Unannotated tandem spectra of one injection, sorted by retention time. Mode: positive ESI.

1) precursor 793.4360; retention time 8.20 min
(793.433 100.0%),(673.487 24.5%),(675.492 11.0%),(674.492 10.1%),(705.395 9.6%),(692.501 9.0%),(691.491 8.6%),(670.554 5.6%),(513.343 4.7%),(586.431 4.7%),(320.958 4.1%),(787.119 3.9%),(359.225 3.7%),(693.500 3.7%),(375.203 3.5%),(441.252 3.5%),(117.089 3.4%),(187.927 3.4%),(283.151 3.4%),(141.114 3.2%),(245.050 3.2%),(263.902 3.2%),(329.228 3.2%),(655.943 3.2%),(717.351 3.2%),(776.706 3.2%),(239.085 3.0%),(629.441 2.9%)

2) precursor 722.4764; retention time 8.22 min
(642.515 100.0%),(643.520 47.9%),(626.517 30.7%),(647.472 23.7%),(625.482 18.7%),(645.543 10.1%),(221.139 9.7%),(515.394 8.6%),(529.715 8.6%),(627.518 8.6%),(299.306 8.2%),(415.264 7.8%),(537.430 7.4%),(581.461 7.4%),(644.519 5.8%),(645.498 5.1%)

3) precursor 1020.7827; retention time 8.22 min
(1020.774 100.0%),(115.107 9.1%),(882.482 8.6%),(231.197 7.9%),(705.382 6.7%),(1004.765 6.5%),(173.155 6.0%),(469.065 5.7%),(883.499 5.7%),(1003.763 5.7%),(463.390 5.5%),(97.060 5.3%),(708.216 5.3%),(358.253 5.0%),(602.463 5.0%),(688.399 5.0%),(927.598 4.8%),(232.201 4.5%),(305.237 4.5%),(331.164 4.5%),(339.857 4.5%),(365.133 4.5%),(461.291 4.5%),(954.587 4.5%),(1019.206 4.5%),(928.611 4.3%),(749.404 4.1%),(750.412 4.1%)

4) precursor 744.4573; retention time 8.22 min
(647.469 100.0%),(648.470 36.0%),(629.462 16.5%),(173.151 7.1%),(663.446 7.0%),(649.477 5.8%),(214.155 4.5%),(643.520 3.9%),(650.478 3.9%),(585.427 3.8%),(233.170 3.5%),(541.408 3.2%),(365.290 2.9%),(239.080 2.8%),(272.195 2.8%),(634.886 2.6%),(186.124 2.5%),(661.350 2.5%),(243.124 2.4%),(276.162 2.4%),(603.443 2.4%),(297.870 2.3%),(270.218 2.2%),(647.330 2.2%),(244.185 2.1%),(289.232 2.1%),(646.415 2.1%),(174.159 2.0%)

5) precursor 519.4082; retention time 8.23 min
(510.892 100.0%),(519.403 90.3%),(511.394 58.5%),(513.368 33.7%),(173.153 30.0%),(511.893 23.4%),(269.714 21.6%),(513.870 18.2%),(115.109 17.4%),(512.402 16.2%),(117.091 11.6%),(233.171 10.3%),(298.738 9.6%),(175.130 9.3%),(327.756 8.8%),(289.237 8.7%),(231.191 8.4%),(347.278 7.8%),(214.157 7.5%),(243.177 7.5%),(272.197 6.9%),(232.195 6.5%),(301.720 6.0%),(291.217 5.7%),(514.377 5.6%),(174.156 5.1%),(299.239 5.1%),(250.195 5.0%)

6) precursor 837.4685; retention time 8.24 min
(837.462 100.0%),(717.511 27.5%),(736.524 14.7%),(718.517 14.3%),(735.531 7.6%),(750.413 6.6%),(239.086 6.1%),(749.392 5.8%),(737.522 5.3%),(629.470 5.2%),(835.616 4.6%),(720.518 4.5%),(757.564 4.0%),(489.742 3.9%),(290.725 3.7%),(749.431 3.7%),(219.136 3.6%),(291.726 3.6%),(294.821 3.0%),(298.172 3.0%),(631.465 3.0%),(331.154 2.7%),(334.902 2.7%),(538.376 2.7%),(541.400 2.7%),(631.375 2.7%),(715.578 2.7%),(754.499 2.7%)

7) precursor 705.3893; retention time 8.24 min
(705.381 100.0%),(585.433 28.9%),(365.130 24.8%),(586.436 10.9%),(625.484 8.4%),(603.439 6.8%),(331.175 6.4%),(416.252 5.9%),(239.085 5.2%),(479.357 5.2%),(263.211 5.0%),(667.975 5.0%),(262.193 4.8%),(265.093 4.8%),(291.217 4.8%),(452.799 4.8%),(543.921 4.8%),(327.136 4.6%),(423.015 4.6%),(447.119 4.6%),(668.298 4.6%),(195.058 4.3%),(364.900 4.3%),(366.139 4.3%),(405.326 4.3%),(481.841 4.3%),(541.398 3.6%),(587.420 3.6%)

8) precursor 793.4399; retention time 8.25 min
(793.436 100.0%),(673.482 27.8%),(692.500 6.5%),(693.490 4.5%),(713.537 3.5%),(791.581 3.4%),(674.488 3.0%),(283.109 2.7%),(691.495 2.7%),(714.570 2.7%),(705.385 2.3%),(449.310 2.2%),(484.031 2.2%),(107.965 2.2%),(670.539 2.2%),(790.596 2.2%),(267.190 2.0%),(694.513 2.0%),(227.199 1.9%),(234.181 1.9%),(282.168 1.9%),(331.181 1.9%),(789.527 1.9%),(791.175 1.9%),(187.113 1.8%),(239.084 1.8%),(241.101 1.8%),(353.262 1.8%)

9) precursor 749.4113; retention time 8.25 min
(749.409 100.0%),(629.457 27.2%),(630.459 13.8%),(649.486 12.3%),(631.461 9.7%),(463.365 5.4%),(221.075 5.1%),(437.232 4.9%),(115.114 4.3%),(173.151 4.1%),(125.937 3.9%),(261.215 3.9%),(272.192 3.9%),(269.717 3.8%),(298.752 3.8%),(647.478 3.8%),(632.465 3.6%),(202.147 3.5%),(648.463 3.5%),(241.198 3.3%),(221.151 3.2%),(243.177 3.2%),(328.756 3.2%),(117.091 3.0%),(174.157 3.0%),(239.102 3.0%),(290.241 3.0%),(322.285 3.0%)

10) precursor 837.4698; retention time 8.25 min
(837.461 100.0%),(736.524 18.7%),(717.508 16.8%),(737.527 12.0%),(718.512 8.8%),(719.522 7.6%),(749.405 4.8%),(757.563 4.5%),(243.122 4.2%),(562.415 4.0%),(835.615 4.0%),(735.525 3.9%),(750.412 3.9%),(738.567 3.5%),(265.163 3.4%),(469.346 3.4%),(506.345 3.4%),(629.476 3.4%),(525.350 3.2%),(685.883 3.2%),(714.553 3.2%),(717.387 3.2%),(103.070 3.1%),(187.002 3.1%),(321.907 3.1%),(337.096 3.1%),(405.290 3.1%),(833.116 3.1%)

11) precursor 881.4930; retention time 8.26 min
(881.488 100.0%),(762.537 25.1%),(780.550 20.5%),(761.528 19.0%),(779.559 13.9%),(793.439 13.9%),(759.606 11.2%),(851.204 9.4%),(801.605 9.1%),(242.861 6.9%),(788.613 6.9%),(285.108 6.6%),(364.042 6.6%),(763.556 6.6%),(193.103 6.3%),(202.135 6.3%),(680.141 6.3%),(749.368 6.3%),(777.546 6.3%),(283.111 6.0%),(781.547 5.1%),(782.558 5.1%),(878.408 4.5%),(879.824 4.2%)

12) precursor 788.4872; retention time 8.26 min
(691.499 100.0%),(692.504 64.0%),(693.504 20.0%),(673.479 15.8%),(687.544 9.9%),(688.530 7.9%),(365.131 7.4%),(786.614 6.9%),(175.125 5.9%),(371.159 5.7%),(556.208 5.7%),(178.122 5.4%),(768.462 5.4%),(214.150 4.9%),(323.201 4.9%),(524.840 4.9%),(142.936 4.7%),(229.100 4.7%),(241.157 4.7%),(269.209 4.7%),(283.111 4.7%),(334.109 4.7%),(477.261 4.7%),(524.371 4.7%),(585.895 4.7%),(617.485 4.7%),(701.471 4.7%),(279.179 4.4%)

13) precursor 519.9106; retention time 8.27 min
(510.891 100.0%),(511.393 48.9%),(519.907 40.3%),(173.153 38.4%),(513.368 32.4%),(511.894 18.2%),(513.871 17.9%),(115.110 16.7%),(269.718 13.5%),(231.194 13.2%),(214.154 9.8%),(298.740 9.8%),(233.173 7.8%),(117.089 7.1%),(272.194 6.9%),(243.175 6.6%),(289.236 5.9%),(327.761 5.6%),(241.199 5.5%),(514.372 5.4%),(175.132 5.3%),(301.216 4.1%),(347.274 4.1%),(174.154 4.0%),(512.396 3.8%),(405.319 3.7%),(232.195 3.5%),(299.241 3.5%)

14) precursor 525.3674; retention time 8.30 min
(522.383 100.0%),(522.886 88.8%),(521.882 66.5%),(525.362 47.9%),(513.871 40.7%),(173.152 39.5%),(514.370 36.2%),(513.368 31.0%),(115.110 25.5%),(523.387 21.5%),(243.175 20.9%),(214.153 19.4%),(272.194 16.9%),(514.872 15.6%),(231.195 10.7%),(174.155 8.8%),(301.717 8.4%),(301.214 7.6%),(215.156 7.4%),(272.695 7.3%),(185.132 6.1%),(429.282 5.8%),(360.261 5.2%),(330.739 4.7%),(117.090 4.4%),(289.237 4.3%),(369.255 4.1%),(427.306 4.1%)

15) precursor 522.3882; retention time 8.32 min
(522.383 100.0%),(510.889 71.8%),(511.392 68.6%),(513.368 64.5%),(173.153 55.0%),(519.405 45.2%),(519.905 42.3%),(513.869 38.6%),(115.111 23.6%),(231.194 21.1%),(511.894 20.9%),(243.174 17.4%),(520.408 17.1%),(214.154 16.2%),(272.196 14.9%),(301.218 14.6%),(117.091 14.4%),(269.718 13.0%),(233.173 10.8%),(514.372 10.2%),(330.236 9.6%),(298.739 9.4%),(174.157 9.1%),(327.758 8.0%),(272.696 6.2%),(289.237 6.2%),(512.399 6.1%),(270.220 5.8%)

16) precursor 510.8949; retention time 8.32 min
(173.152 100.0%),(510.890 98.4%),(231.193 35.8%),(269.719 33.1%),(115.111 30.0%),(214.154 26.8%),(117.091 26.2%),(243.175 22.6%),(233.174 19.9%),(327.758 18.3%),(241.199 17.0%),(347.280 15.1%),(298.739 14.9%),(289.234 14.7%),(272.197 14.3%),(405.314 12.0%),(185.133 11.4%),(174.157 10.4%),(272.699 9.8%),(175.133 9.7%),(261.205 9.0%),(328.259 8.7%),(291.214 8.5%),(309.221 7.9%),(349.255 7.8%),(301.218 7.7%),(290.233 7.3%),(250.201 6.5%)

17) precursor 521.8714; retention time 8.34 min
(510.890 100.0%),(519.402 76.9%),(511.392 67.8%),(513.370 52.4%),(173.153 43.8%),(511.893 33.2%),(115.111 22.7%),(519.905 21.7%),(513.870 21.7%),(231.193 21.6%),(243.174 18.1%),(514.370 16.2%),(117.089 15.8%),(233.173 14.3%),(512.394 12.5%),(301.216 11.7%),(214.153 11.6%),(269.719 11.1%),(298.740 9.3%),(327.759 9.2%),(270.217 8.5%),(289.239 8.0%),(272.196 7.7%),(330.239 7.6%),(175.130 7.0%),(185.132 6.7%),(356.776 6.3%),(232.198 6.2%)

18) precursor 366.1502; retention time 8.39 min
(243.093 100.0%),(293.252 91.3%)

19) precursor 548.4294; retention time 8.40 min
(548.423 100.0%),(539.913 69.9%),(173.153 35.7%),(542.388 35.7%),(115.109 26.1%),(540.413 25.4%),(542.893 23.9%),(269.716 21.3%),(270.221 20.6%),(231.196 19.8%),(543.389 15.4%),(540.914 14.0%),(174.152 13.2%),(272.197 12.9%),(117.087 12.1%),(298.737 11.8%),(290.229 10.7%),(545.371 9.9%),(261.212 9.6%),(243.168 9.2%),(427.796 9.2%),(124.081 8.8%),(301.714 8.8%),(327.758 8.8%),(544.401 8.8%),(510.909 8.5%),(312.105 8.1%),(481.883 8.1%)

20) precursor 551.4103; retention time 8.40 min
(551.407 100.0%),(548.926 93.4%),(548.423 85.3%),(539.912 79.3%),(540.406 70.7%),(542.386 31.3%),(243.176 30.8%),(173.153 29.3%),(541.411 27.3%),(543.386 22.7%),(115.111 21.7%),(549.431 21.2%),(272.192 20.7%),(289.240 20.7%),(540.935 20.7%),(115.077 19.2%),(214.155 19.2%),(270.237 19.2%),(439.938 14.6%),(539.425 14.6%),(301.218 13.1%),(328.262 12.6%),(330.234 12.1%),(222.780 11.6%),(234.179 11.6%),(236.169 11.6%),(273.197 11.6%),(329.246 11.6%)

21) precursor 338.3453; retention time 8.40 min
(338.343 100.0%),(321.311 44.9%),(181.149 34.8%),(205.211 34.8%),(282.282 31.9%),(155.009 30.4%),(136.129 29.0%),(303.291 27.5%),(125.133 20.3%)

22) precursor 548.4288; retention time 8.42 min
(548.425 100.0%),(539.910 99.8%),(540.413 57.4%),(173.151 25.8%),(269.717 24.4%),(542.893 24.0%),(542.390 22.9%),(231.193 19.1%),(540.912 17.8%),(301.217 16.7%),(272.200 14.4%),(298.738 14.0%),(115.111 11.9%),(233.173 11.7%),(328.762 11.7%),(270.221 10.8%),(174.150 9.5%),(356.778 7.8%),(117.087 7.6%),(482.374 7.6%),(543.398 6.6%),(347.277 6.4%),(405.323 5.7%),(539.470 5.3%),(423.371 5.1%),(157.122 4.9%),(271.717 4.9%)

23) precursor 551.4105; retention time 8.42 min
(548.927 100.0%),(548.423 90.6%),(539.912 86.2%),(540.412 84.0%),(549.429 46.9%),(542.897 41.5%),(542.390 33.0%),(173.151 30.5%),(540.916 26.4%),(233.172 23.9%),(231.194 20.4%),(269.714 19.8%),(299.241 19.5%),(327.759 19.2%),(115.111 15.4%),(301.216 15.4%),(298.741 14.8%),(356.786 13.8%),(117.089 12.3%),(405.315 12.0%),(214.154 11.6%),(270.224 11.3%),(541.422 11.0%),(543.390 10.1%),(366.276 9.7%),(531.387 9.4%),(185.137 9.1%),(496.258 9.1%)

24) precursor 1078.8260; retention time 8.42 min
(1078.816 100.0%),(231.193 9.8%),(291.234 5.6%),(242.003 5.4%),(173.150 5.1%),(136.960 4.9%),(777.788 4.9%),(921.412 4.7%),(1012.712 4.7%),(320.862 4.5%),(212.987 4.3%),(905.728 4.3%)

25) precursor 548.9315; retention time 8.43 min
(548.926 100.0%),(539.912 96.9%),(540.414 47.1%),(542.388 33.1%),(540.915 20.7%),(115.111 16.4%),(542.889 14.8%),(173.154 12.9%),(117.089 11.1%),(269.718 10.9%),(347.276 10.9%),(231.194 10.8%),(233.173 9.2%),(298.736 8.0%),(541.414 7.5%),(289.237 6.8%),(327.762 6.3%),(243.177 5.6%),(543.394 5.6%),(174.158 5.4%),(214.152 5.4%),(270.221 4.9%),(175.132 4.8%),(405.318 4.8%),(251.185 4.7%),(443.833 4.7%),(330.745 4.6%),(301.217 4.4%)

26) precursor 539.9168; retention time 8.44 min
(539.911 100.0%),(231.196 49.0%),(173.151 46.8%),(272.196 26.5%),(269.719 22.0%),(175.132 21.1%),(233.174 20.0%),(115.110 19.1%),(327.760 19.1%),(243.175 17.7%),(203.160 15.7%),(356.782 15.5%),(117.089 14.8%),(270.215 14.6%),(301.216 14.2%),(214.154 13.7%),(291.213 13.7%),(328.256 13.0%),(251.187 12.1%),(289.235 11.7%),(241.197 11.2%),(326.255 11.2%),(405.320 11.0%),(429.286 11.0%),(298.742 9.7%),(174.157 9.0%),(414.826 8.1%),(371.241 7.9%)

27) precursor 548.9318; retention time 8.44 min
(539.910 100.0%),(548.926 97.8%),(540.413 75.8%),(173.152 42.1%),(542.390 31.0%),(540.917 28.4%),(542.892 24.7%),(115.111 23.6%),(269.719 18.8%),(175.131 17.4%),(231.194 16.9%),(298.737 16.3%),(541.419 14.7%),(117.090 14.5%),(543.389 11.4%),(327.758 11.2%),(289.238 10.6%),(233.175 10.1%),(270.220 8.9%),(405.321 8.8%),(214.153 8.6%),(272.197 8.6%),(174.155 8.3%),(251.183 7.0%),(299.243 7.0%),(301.216 5.7%),(301.726 5.4%),(386.790 5.2%)

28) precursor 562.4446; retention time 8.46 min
(562.440 100.0%),(553.922 44.7%),(550.862 31.2%),(559.385 30.0%),(554.429 27.9%),(558.890 21.5%),(554.925 17.7%),(559.884 16.0%),(337.102 15.6%),(560.386 13.9%),(173.149 12.2%),(251.137 10.5%),(363.131 10.5%),(175.146 9.7%),(117.091 9.3%),(336.194 9.3%),(369.257 9.3%),(430.023 9.3%),(499.771 8.9%),(516.830 8.9%),(222.145 8.4%),(222.201 8.4%),(280.184 8.4%),(365.195 8.4%),(501.341 8.4%),(539.899 8.4%),(552.243 8.4%),(555.417 8.4%)

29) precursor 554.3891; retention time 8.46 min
(551.405 100.0%),(551.903 99.3%),(550.901 63.5%),(554.384 43.8%),(542.888 29.6%),(552.404 25.8%),(543.394 21.6%),(173.151 19.6%),(214.153 16.2%),(542.389 13.3%),(243.176 11.7%),(115.111 11.0%),(543.888 10.6%),(231.193 8.5%),(272.695 8.1%),(371.235 6.5%),(302.221 6.3%),(272.193 5.7%),(117.090 4.9%),(233.172 4.8%),(289.235 4.7%),(369.260 4.7%),(174.159 4.3%),(505.367 3.9%),(301.218 3.7%)

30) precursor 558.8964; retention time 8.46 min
(550.382 100.0%),(173.154 72.7%),(555.387 69.1%),(551.374 56.4%),(553.938 54.6%),(280.177 49.1%),(115.104 45.5%),(251.162 45.5%),(555.898 43.6%),(117.091 41.8%),(190.141 41.8%),(299.251 41.8%),(550.870 41.8%),(540.906 40.0%),(551.864 40.0%),(556.380 40.0%),(135.114 38.2%),(554.890 38.2%),(231.190 36.4%),(280.184 36.4%),(347.264 36.4%),(539.931 36.4%),(174.161 34.5%),(272.120 34.5%),(556.442 34.5%),(556.803 34.5%)

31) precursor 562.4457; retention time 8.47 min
(562.441 100.0%),(559.889 27.9%),(553.928 24.8%),(554.427 22.9%),(559.393 15.7%),(554.932 15.0%),(558.884 14.6%),(560.849 8.2%),(560.383 7.3%),(559.362 6.7%),(117.092 6.5%),(173.152 6.5%),(551.883 6.4%),(540.410 5.6%),(231.195 5.4%),(340.895 5.4%),(280.186 4.7%),(249.153 4.2%),(405.300 4.2%),(217.083 3.9%),(251.156 3.9%),(174.072 3.7%),(307.179 3.7%),(539.907 3.7%),(559.162 3.7%),(283.733 3.6%),(289.237 3.6%),(342.781 3.6%)

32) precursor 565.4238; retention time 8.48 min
(562.940 100.0%),(565.422 100.0%),(562.441 78.6%),(563.443 55.8%),(562.367 31.7%),(173.153 21.0%),(553.924 20.5%),(539.898 20.1%),(561.857 20.1%),(174.153 18.3%),(555.424 18.3%),(117.091 16.5%),(554.440 16.1%),(347.275 14.3%),(232.201 11.2%),(540.056 11.2%),(231.194 10.7%),(347.316 10.7%),(542.896 10.7%),(261.205 10.3%),(174.045 9.8%),(486.881 9.8%),(554.926 9.8%),(115.115 9.4%),(214.158 9.4%),(249.152 9.4%),(312.755 9.4%),(241.135 8.9%)

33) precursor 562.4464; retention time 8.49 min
(562.439 100.0%),(559.386 30.8%),(553.927 30.2%),(173.154 23.0%),(558.885 20.2%),(559.884 18.5%),(554.430 18.1%),(554.930 13.7%),(550.873 12.9%),(231.194 11.3%),(115.114 8.3%),(117.090 8.3%),(560.854 8.3%),(560.382 8.1%),(560.891 7.5%),(551.382 7.1%),(539.895 6.1%),(347.273 5.8%),(543.374 5.6%),(280.181 5.2%),(252.166 5.0%),(289.240 5.0%),(365.287 5.0%),(251.161 4.8%),(163.006 4.6%),(328.734 4.6%),(349.781 4.6%),(439.254 4.6%)

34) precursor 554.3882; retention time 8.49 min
(551.404 100.0%),(551.906 69.8%),(550.902 67.5%),(554.385 44.0%),(542.889 27.7%),(552.408 23.2%),(173.152 21.9%),(543.391 20.9%),(542.389 18.5%),(115.110 11.6%),(214.154 11.3%),(272.196 9.5%),(243.174 9.0%),(543.896 8.6%),(231.194 7.8%),(272.696 7.1%),(330.239 6.7%),(429.282 4.7%),(301.216 4.6%),(185.133 3.9%),(117.089 3.7%),(174.155 3.5%),(544.400 3.2%),(233.175 3.1%),(301.719 3.0%),(311.215 2.8%),(369.257 2.8%)

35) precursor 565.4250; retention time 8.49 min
(565.419 100.0%),(562.940 77.2%),(562.439 71.6%),(563.446 51.2%),(553.929 24.2%),(562.367 18.3%),(554.435 18.0%),(174.151 13.8%),(542.888 13.2%),(561.870 13.2%),(289.236 11.8%),(554.931 11.4%),(555.931 11.1%),(107.961 10.4%),(555.428 10.0%),(561.740 10.0%),(173.154 9.7%),(261.213 9.3%),(563.364 9.0%),(117.089 8.7%),(555.992 8.7%),(177.149 8.0%),(385.341 8.0%),(540.406 8.0%),(542.397 8.0%),(175.129 7.6%),(270.218 7.6%),(541.332 7.6%)

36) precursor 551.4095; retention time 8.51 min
(551.406 100.0%),(548.927 61.0%),(540.415 43.8%),(548.426 42.7%),(539.912 38.2%),(542.390 30.8%),(173.153 21.0%),(549.429 20.0%),(542.892 17.9%),(540.916 14.4%),(115.111 9.9%),(543.393 7.7%),(541.417 6.6%),(269.718 6.5%),(117.090 6.0%),(272.196 5.7%),(243.175 5.7%),(231.194 5.5%),(233.174 4.7%),(298.739 4.5%),(214.153 4.5%),(175.132 4.0%),(301.216 3.9%),(289.237 3.8%),(327.762 3.8%),(174.156 3.1%),(330.238 2.5%),(299.240 2.3%)

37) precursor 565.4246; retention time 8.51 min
(562.940 100.0%),(565.419 94.1%),(563.443 55.5%),(562.441 52.0%),(553.927 31.9%),(554.428 27.2%),(561.867 26.8%),(562.870 23.2%),(539.905 21.7%),(231.191 20.5%),(554.933 19.7%),(173.151 15.0%),(405.322 13.4%),(310.316 12.2%),(540.413 12.2%),(129.990 11.0%),(251.185 9.4%),(341.770 9.1%),(291.213 8.7%),(561.684 8.7%),(562.360 8.7%),(563.069 8.7%),(193.142 8.3%),(284.236 8.3%),(312.761 8.3%),(540.912 8.3%),(543.407 8.3%),(115.110 7.9%)

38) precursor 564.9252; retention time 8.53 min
(562.941 100.0%),(562.440 94.7%),(564.920 74.8%),(553.929 27.2%),(554.428 26.4%),(554.925 21.1%),(561.384 19.9%),(562.878 15.0%),(539.919 12.6%),(561.860 12.6%),(107.969 10.6%),(135.112 9.8%),(173.150 9.4%),(247.174 9.4%),(347.272 9.4%),(486.834 9.4%),(97.102 8.9%),(382.334 8.9%),(244.860 8.5%),(467.384 8.5%),(562.372 8.5%),(141.124 8.1%),(195.156 8.1%),(267.158 8.1%),(487.282 8.1%),(231.195 7.7%),(313.751 7.7%),(521.688 7.7%)

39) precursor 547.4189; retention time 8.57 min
(539.913 100.0%),(540.412 66.8%),(173.152 37.4%),(540.917 26.2%),(547.418 25.0%),(542.390 18.9%),(542.900 18.5%),(115.110 16.3%),(233.172 15.0%),(231.196 14.2%),(269.722 10.6%),(117.089 8.9%),(270.218 8.9%),(541.408 8.9%),(299.240 8.3%),(175.130 7.5%),(176.135 7.1%),(327.760 6.9%),(429.293 6.3%),(543.407 5.7%),(251.183 5.5%),(214.151 5.3%),(386.821 5.3%),(444.352 5.3%),(328.763 5.1%),(478.786 5.1%)

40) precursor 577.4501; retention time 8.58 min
(577.444 100.0%),(569.435 33.3%),(568.935 26.0%),(571.415 12.3%),(173.152 11.0%),(117.092 10.5%),(283.154 9.7%),(233.172 8.4%),(337.098 7.5%),(552.360 6.5%),(159.143 6.2%),(569.661 6.0%),(427.274 5.6%),(241.200 5.4%),(272.190 5.4%),(330.242 5.4%),(231.201 5.2%),(117.143 4.9%),(214.149 4.9%),(235.192 4.9%),(262.119 4.9%),(539.955 4.9%),(570.454 4.9%),(232.186 4.7%),(243.176 4.7%),(298.753 4.7%),(570.929 4.7%),(574.702 4.7%)

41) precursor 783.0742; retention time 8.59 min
(781.094 100.0%),(780.594 89.3%),(783.076 55.8%),(233.170 14.9%),(780.168 14.9%),(173.153 14.1%),(779.609 12.0%),(115.113 9.9%),(354.837 9.9%),(129.990 9.5%),(427.289 9.1%),(772.576 8.7%),(470.265 8.3%),(635.438 8.3%),(773.070 8.3%),(773.573 8.3%),(780.806 8.3%),(116.067 7.8%),(175.955 7.8%),(207.212 7.8%),(217.171 7.8%),(291.213 7.8%),(411.840 7.8%),(437.248 7.8%),(552.542 7.8%),(660.473 7.8%),(741.065 7.8%),(117.092 7.4%)

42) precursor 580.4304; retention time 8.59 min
(577.945 100.0%),(580.424 92.4%),(577.443 88.2%),(569.430 52.3%),(568.929 50.6%),(578.447 40.5%),(571.919 27.4%),(231.190 27.0%),(175.134 22.4%),(212.170 21.9%),(233.172 19.8%),(115.111 19.4%),(569.934 17.7%),(572.418 17.3%),(173.152 16.9%),(185.139 16.9%),(272.197 16.5%),(174.151 15.2%),(570.420 15.2%),(337.106 14.8%),(571.403 14.3%),(482.358 12.7%),(330.243 11.4%),(133.088 10.5%),(260.829 10.1%),(356.783 10.1%),(405.312 10.1%),(518.437 10.1%)

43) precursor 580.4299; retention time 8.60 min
(577.946 100.0%),(580.426 83.2%),(577.448 43.1%),(568.931 39.6%),(578.451 36.1%),(571.917 28.3%),(571.407 27.7%),(569.936 26.8%),(569.431 25.2%),(173.151 22.1%),(298.739 18.4%),(241.198 16.2%),(117.090 14.6%),(233.171 12.2%),(301.211 11.9%),(115.110 11.3%),(175.133 10.0%),(231.193 9.7%),(243.169 8.2%),(405.320 8.0%),(269.718 7.5%),(570.426 7.5%),(108.087 6.6%),(272.195 6.6%),(232.208 6.4%),(572.409 6.0%),(573.421 6.0%),(424.328 5.5%)

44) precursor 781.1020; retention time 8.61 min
(781.096 100.0%),(115.110 25.1%),(173.152 22.4%),(233.173 14.8%),(157.137 11.8%),(773.579 10.3%),(778.557 8.7%),(422.357 8.4%),(484.380 8.4%),(559.406 8.0%),(185.125 7.6%),(262.215 7.6%),(287.025 7.6%),(352.150 7.6%),(366.158 7.6%),(464.894 7.6%),(117.092 7.2%),(255.155 7.2%),(265.895 7.2%),(468.717 7.2%),(563.367 7.2%),(591.452 7.2%),(291.214 6.8%),(720.681 6.5%),(772.570 6.5%),(778.683 6.1%),(319.876 5.7%),(777.563 5.3%)

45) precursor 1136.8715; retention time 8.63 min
(1136.858 100.0%),(115.114 13.0%),(200.865 8.5%),(259.102 8.1%),(231.192 7.2%),(175.128 6.8%),(173.152 6.5%),(324.093 6.5%),(777.078 6.5%),(289.235 6.2%),(844.413 6.2%),(1119.855 4.2%)

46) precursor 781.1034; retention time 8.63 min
(781.096 100.0%),(173.149 17.6%),(125.057 12.9%),(119.096 10.7%),(175.134 10.7%),(240.176 10.7%),(590.877 10.7%),(116.116 10.3%),(372.247 10.3%),(232.186 9.9%),(335.026 9.9%),(429.274 9.9%),(759.006 9.9%),(269.875 9.4%),(115.110 9.0%),(142.092 9.0%),(157.123 9.0%),(301.070 9.0%),(323.271 9.0%),(331.259 9.0%),(657.416 9.0%),(698.951 9.0%),(775.544 9.0%),(117.095 8.6%),(227.194 8.6%),(239.151 8.6%),(779.549 8.6%),(421.712 8.2%)

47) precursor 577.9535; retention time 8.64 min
(577.947 100.0%),(568.933 63.8%),(569.434 41.5%),(173.152 25.1%),(569.936 21.1%),(571.413 15.6%),(269.718 14.6%),(115.110 14.1%),(231.194 10.2%),(571.913 10.1%),(117.090 9.9%),(233.173 8.7%),(298.738 7.6%),(570.436 6.5%),(175.131 5.8%),(289.234 4.8%),(327.763 4.5%),(291.214 4.3%),(214.155 4.2%),(241.199 4.2%),(272.195 3.9%),(572.414 3.5%),(174.156 3.3%),(405.318 3.2%),(311.224 3.0%),(299.244 2.9%),(356.779 2.9%),(115.076 2.7%)

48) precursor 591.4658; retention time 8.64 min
(591.461 100.0%),(588.417 22.7%),(582.958 19.3%),(588.919 17.0%),(587.926 13.6%),(289.237 12.0%),(568.923 10.7%),(583.456 9.7%),(589.679 8.6%),(584.466 8.4%),(589.406 7.0%),(231.191 6.8%),(316.224 6.8%),(338.217 6.5%),(115.112 5.7%),(174.082 5.7%),(537.269 5.7%),(569.436 5.7%),(583.946 5.7%),(580.410 5.5%),(117.086 5.2%),(524.484 5.2%),(538.468 5.2%),(553.684 5.2%),(559.453 5.2%),(587.884 5.2%),(182.084 5.0%),(184.884 5.0%)

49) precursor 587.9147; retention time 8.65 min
(587.910 100.0%),(579.397 64.7%),(584.404 52.2%),(582.942 44.8%),(579.900 40.4%),(173.151 36.8%),(420.858 33.8%),(580.404 28.7%),(584.970 26.5%),(347.276 25.7%),(584.072 22.8%),(313.765 18.4%),(231.196 17.7%),(269.708 17.7%),(270.715 17.7%),(368.253 16.2%),(458.363 16.2%),(581.107 16.2%),(584.463 16.2%),(307.099 15.4%),(115.108 14.7%),(180.083 14.7%),(277.207 14.7%),(309.725 14.7%),(329.827 14.7%),(338.235 14.7%),(367.753 14.7%),(432.869 14.7%)

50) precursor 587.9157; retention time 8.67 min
(587.910 100.0%),(582.954 43.4%),(579.403 33.6%),(173.154 32.1%),(579.893 24.1%),(231.195 21.5%),(580.400 21.2%),(583.445 17.9%),(584.406 16.1%),(115.113 13.9%),(405.318 13.9%),(569.424 13.1%),(365.140 10.6%),(367.252 10.2%),(309.213 9.5%),(118.089 9.1%),(248.041 9.1%),(251.169 9.1%),(281.177 9.1%),(291.228 9.1%),(580.762 9.1%),(585.332 9.1%),(272.701 8.8%),(135.101 8.4%),(423.329 8.4%),(107.966 8.0%),(295.271 8.0%),(486.878 8.0%)

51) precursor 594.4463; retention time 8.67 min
(591.461 100.0%),(591.963 74.6%),(592.465 37.5%),(594.438 35.3%),(569.430 11.5%),(583.449 11.5%),(591.385 10.7%),(582.948 8.7%),(231.194 7.7%),(591.897 7.1%),(590.889 5.7%),(233.174 5.5%),(117.091 5.1%),(592.400 4.9%),(569.929 4.8%),(269.718 4.6%),(584.458 4.4%),(312.755 4.1%),(342.770 3.5%),(577.508 3.5%),(584.063 3.5%),(590.017 3.5%),(591.133 3.5%),(289.239 3.3%),(173.156 3.2%),(474.360 3.2%),(174.157 3.0%),(270.228 3.0%)

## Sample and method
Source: Homo sapiens
Acquired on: maXis
Material: skin swab
Title: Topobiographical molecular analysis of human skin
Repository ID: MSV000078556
